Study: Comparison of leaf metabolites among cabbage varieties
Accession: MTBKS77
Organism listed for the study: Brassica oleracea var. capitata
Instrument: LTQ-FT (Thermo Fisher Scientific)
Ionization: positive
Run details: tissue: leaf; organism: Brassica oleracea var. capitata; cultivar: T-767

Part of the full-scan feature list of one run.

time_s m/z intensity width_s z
3331 821.909 1.2e4 11 -
3331 1336.875 1.2e4 6 -
3331 1280.555 9.5e3 16 -
3331 611.263 8.3e3 16 -
3331 223.585 7.6e3 21 -
3331 308.977 7.6e3 33 -
3331 267.945 7.2e3 14 -
3331 310.008 6.2e3 20 -
3331 1361.160 5.2e3 9 -
3331 1103.618 4.9e3 8 -
3332 310.994 8.0e3 8 -
3332 812.403 5.4e3 13 -
3334 378.028 6.2e3 19 -
3337 819.918 5.8e3 8 -
3339 380.032 3.0e4 29 1
3339 810.841 2.9e4 11 -
3339 811.900 2.3e4 8 -
3339 534.937 1.9e4 27 3
3339 269.948 1.8e4 18 -
3339 609.230 1.4e4 8 -
3339 1102.636 1.4e4 22 -
3339 1120.729 1.2e4 38 -
3339 570.326 1.2e4 16 2
3339 818.371 1.0e4 17 2
3339 306.980 8.6e3 13 -
3339 642.275 8.3e3 19 -
3339 1220.567 8.0e3 8 -
3339 611.309 6.7e3 16 -
3339 640.287 6.7e3 8 -
3339 404.707 6.3e3 11 -
3339 812.378 6.0e3 11 -
3339 1123.054 4.6e3 14 -
3339 1114.485 4.5e3 17 -
3339 821.870 3.7e3 11 -
3342 1123.533 5.9e3 34 -
3342 810.302 4.1e3 8 -
3344 307.989 1.8e4 13 -
3344 309.986 9.1e3 8 -
3344 1361.213 4.0e3 10 -
3345 1101.557 6.5e3 40 -
3345 811.844 3.3e3 14 -
3347 812.401 7.7e3 18 -
3347 1119.656 5.6e3 18 -
3347 1125.729 4.0e3 13 -
3350 1279.559 4.6e3 16 -
3350 611.277 4.4e3 21 -
3350 818.435 3.7e3 18 -
3355 609.230 7.1e3 22 -
3357 267.951 3.2e4 8 -
3357 1125.596 5.7e3 18 -
3357 834.392 5.5e3 13 -
3358 625.289 3.1e3 16 -
3360 236.184 3.6e4 17 -
3361 1102.561 4.9e3 13 -
3363 1362.269 3.0e4 8 -
3363 1101.629 2.3e4 49 1
3363 311.992 2.2e4 22 -
3363 819.418 2.1e4 6 -
3363 818.397 2.0e4 9 -
3363 834.411 1.9e4 8 2
3363 811.875 1.9e4 6 -
3363 811.441 1.9e4 9 -
3363 1104.709 1.3e4 13 -
3363 269.948 1.2e4 9 -
3363 570.326 1.1e4 9 -
3363 535.272 6.7e3 6 -
3363 810.478 5.6e3 9 2
3363 1217.476 5.5e3 46 -
3363 223.590 5.3e3 11 -
3363 1118.653 5.3e3 40 -
3363 308.013 4.9e3 17 -
3363 540.592 4.6e3 17 -
3363 1114.492 3.8e3 13 -
3364 380.032 2.8e4 17 -
3364 307.989 1.7e4 9 -
3364 309.986 1.4e4 9 -
3364 313.992 1.4e4 14 -
3364 608.275 9.7e3 13 -
3364 609.219 9.7e3 6 -
3364 1217.521 8.6e3 6 -
3364 626.346 7.2e3 9 -
3364 611.301 7.0e3 6 -
3364 811.942 6.6e3 8 -
3364 1123.533 6.1e3 16 1
3364 810.803 5.6e3 14 -
3364 308.009 5.2e3 11 -
3364 1118.691 4.3e3 11 -
3364 1123.054 2.8e3 13 -
3366 235.183 2.0e4 8 -
3367 611.310 2.6e3 8 -
3369 1141.661 4.8e3 33 -
3372 235.179 3.4e4 21 -
3372 642.276 3.6e3 14 -
3374 818.871 4.2e3 49 -
3374 309.010 2.3e3 23 -
3376 313.992 6.0e3 16 -
3376 611.277 5.2e3 10 -
3376 1103.621 3.6e3 20 -
3377 265.952 4.9e3 20 -
3377 611.310 3.4e3 15 -
3384 378.030 7.0e3 32 -
3384 1218.459 4.2e3 13 -
3384 1217.609 3.1e3 15 -
3385 380.032 1.4e4 12 -
3387 540.612 1.5e4 8 -
3389 309.004 3.5e4 16 1
3389 810.521 2.3e3 15 -
3390 267.951 1.9e4 7 -
3390 313.992 6.5e3 18 -
3390 1217.461 3.6e3 26 -
3390 822.411 3.6e3 21 -
3392 308.003 2.8e4 26 -
3392 380.032 1.5e4 16 -
3392 376.047 2.8e3 23 -
3394 235.186 3.2e3 25 -
3395 1126.044 4.3e3 18 -
3395 609.324 3.1e3 30 -
3395 834.392 2.8e3 21 -
3397 223.588 3.6e3 16 -
3399 265.954 2.2e4 13 -
3399 312.992 2.5e3 12 -
3400 378.040 4.9e3 35 -
3400 1125.726 4.2e3 13 -
3400 534.937 3.9e3 11 -
3402 835.411 5.8e3 7 -
3404 1123.795 3.1e3 15 -
3405 267.951 3.1e4 17 -
3405 312.998 1.7e4 16 -
3405 1279.557 4.0e3 11 -
3405 310.007 3.1e3 20 -
3412 236.184 2.9e4 10 -
3412 269.948 8.1e3 21 -
3413 308.004 3.1e4 10 -
